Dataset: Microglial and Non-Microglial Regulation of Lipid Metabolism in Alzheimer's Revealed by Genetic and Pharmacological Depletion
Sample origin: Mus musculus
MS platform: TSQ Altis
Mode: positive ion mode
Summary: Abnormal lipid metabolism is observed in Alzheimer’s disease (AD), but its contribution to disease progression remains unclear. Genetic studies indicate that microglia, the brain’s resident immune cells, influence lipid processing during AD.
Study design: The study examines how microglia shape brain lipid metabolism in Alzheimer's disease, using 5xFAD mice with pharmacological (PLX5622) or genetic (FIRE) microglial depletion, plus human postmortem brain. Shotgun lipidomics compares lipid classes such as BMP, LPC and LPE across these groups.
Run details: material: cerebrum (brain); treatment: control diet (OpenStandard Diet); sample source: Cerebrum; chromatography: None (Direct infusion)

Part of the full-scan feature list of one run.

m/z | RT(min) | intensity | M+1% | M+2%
958.8 | 0.07 | 2.0e5 | - | -
948.3 | 0.08 | 2.0e5 | - | -
917.1 | 0.08 | 1.9e5 | - | -
954.4 | 0.08 | 1.8e5 | - | -
912.5 | 0.08 | 1.7e5 | - | -
972.3 | 0.12 | 1.9e5 | - | -
979.0 | 0.15 | 1.7e5 | - | -
992.3 | 0.20 | 1.6e5 | - | -
978.3 | 0.23 | 1.6e5 | - | -
980.1 | 0.30 | 1.8e5 | - | -
924.4 | 0.35 | 1.5e5 | - | -
947.2 | 0.35 | 1.3e5 | - | -
953.2 | 0.37 | 1.9e5 | - | -
977.8 | 0.37 | 1.8e5 | - | -
962.1 | 0.42 | 1.9e5 | - | -
995.2 | 0.43 | 1.6e5 | - | -
918.2 | 0.43 | 1.6e5 | - | -
933.1 | 0.43 | 1.4e5 | - | -
996.0 | 0.50 | 2.0e5 | - | -
652.2 | 0.55 | 1.9e5 | - | -
952.9 | 0.68 | 1.8e5 | - | -
990.3 | 0.68 | 1.7e5 | - | -
996.1 | 0.70 | 1.9e5 | - | -
608.7 | 0.73 | 2.0e5 | - | -
972.0 | 0.75 | 1.8e5 | - | -
997.0 | 0.77 | 1.8e5 | - | -
997.4 | 0.78 | 1.9e5 | - | -
964.0 | 0.82 | 2.0e5 | - | -
918.1 | 0.82 | 1.4e5 | - | -
904.1 | 0.83 | 1.9e5 | - | -
514.8 | 0.87 | 2.0e5 | - | -
983.3 | 0.92 | 1.4e5 | - | -
607.8 | 0.94 | 1.6e5 | - | -
543.7 | 0.97 | 2.0e5 | - | -
657.1 | 0.99 | 1.9e5 | - | -
969.1 | 0.99 | 1.6e5 | - | -
903.0 | 1.00 | 1.9e5 | - | -
925.1 | 1.00 | 1.1e5 | - | -
964.1 | 5.02 | 1.8e5 | - | -
911.2 | 5.02 | 1.6e5 | - | -
918.2 | 5.05 | 1.8e5 | - | -
957.2 | 5.05 | 1.2e5 | - | -
906.1 | 5.06 | 1.7e5 | - | -
992.4 | 5.06 | 1.3e5 | - | -
608.2 | 5.08 | 1.5e5 | - | -
922.2 | 5.08 | 1.1e5 | - | -
993.8 | 5.09 | 1.9e5 | - | -
975.1 | 5.09 | 1.9e5 | - | -
966.1 | 5.09 | 1.6e5 | - | -
699.2 | 5.09 | 1.3e5 | - | -
607.6 | 5.10 | 1.9e5 | - | -
714.0 | 5.12 | 1.9e5 | - | -
958.2 | 5.12 | 1.8e5 | 95 | -
910.3 | 5.12 | 1.8e5 | - | -
606.2 | 5.12 | 1.7e5 | - | -
663.8 | 5.12 | 1.6e5 | - | -
661.9 | 5.12 | 1.6e5 | - | -
635.1 | 5.13 | 2.0e5 | - | -
622.0 | 5.13 | 1.1e5 | - | -
961.5 | 5.14 | 1.9e5 | - | -
687.0 | 5.14 | 1.7e5 | - | -
963.0 | 5.16 | 1.2e5 | - | -
972.4 | 5.17 | 1.9e5 | - | -
966.4 | 5.17 | 1.9e5 | - | -
642.3 | 5.17 | 1.8e5 | - | -
954.9 | 5.18 | 1.8e5 | - | -
891.2 | 5.18 | 1.7e5 | - | -
606.9 | 5.20 | 1.9e5 | - | -
622.7 | 5.20 | 1.4e5 | - | -
702.0 | 5.22 | 1.7e5 | - | -
930.3 | 5.24 | 1.9e5 | - | -
880.3 | 5.25 | 2.0e5 | - | -
903.2 | 5.25 | 1.9e5 | - | -
685.1 | 5.25 | 1.7e5 | - | -
609.8 | 5.26 | 1.9e5 | - | -
979.3 | 5.26 | 1.8e5 | - | -
952.0 | 5.26 | 1.7e5 | - | -
993.4 | 5.26 | 1.7e5 | - | -
614.8 | 5.26 | 1.5e5 | - | -
948.8 | 5.28 | 1.9e5 | - | -
980.7 | 5.28 | 1.9e5 | - | -
664.9 | 5.28 | 1.4e5 | - | -
955.6 | 5.29 | 1.6e5 | - | -
999.4 | 5.32 | 2.0e5 | - | -
974.8 | 5.32 | 2.0e5 | - | -
977.4 | 5.32 | 1.9e5 | - | -
951.4 | 5.33 | 2.0e5 | - | -
923.2 | 5.34 | 1.7e5 | - | -
919.1 | 5.36 | 2.0e5 | - | -
664.0 | 5.36 | 1.7e5 | - | -
938.1 | 5.36 | 1.7e5 | - | -
953.9 | 5.37 | 1.9e5 | 91 | -
996.7 | 5.37 | 1.7e5 | - | -
721.0 | 5.37 | 1.7e5 | - | -
991.3 | 5.38 | 1.5e5 | - | -
875.2 | 5.40 | 1.8e5 | - | -
986.1 | 5.40 | 1.7e5 | - | -
649.8 | 5.40 | 1.7e5 | - | -
637.8 | 5.41 | 1.9e5 | - | -
949.9 | 5.41 | 1.8e5 | - | -
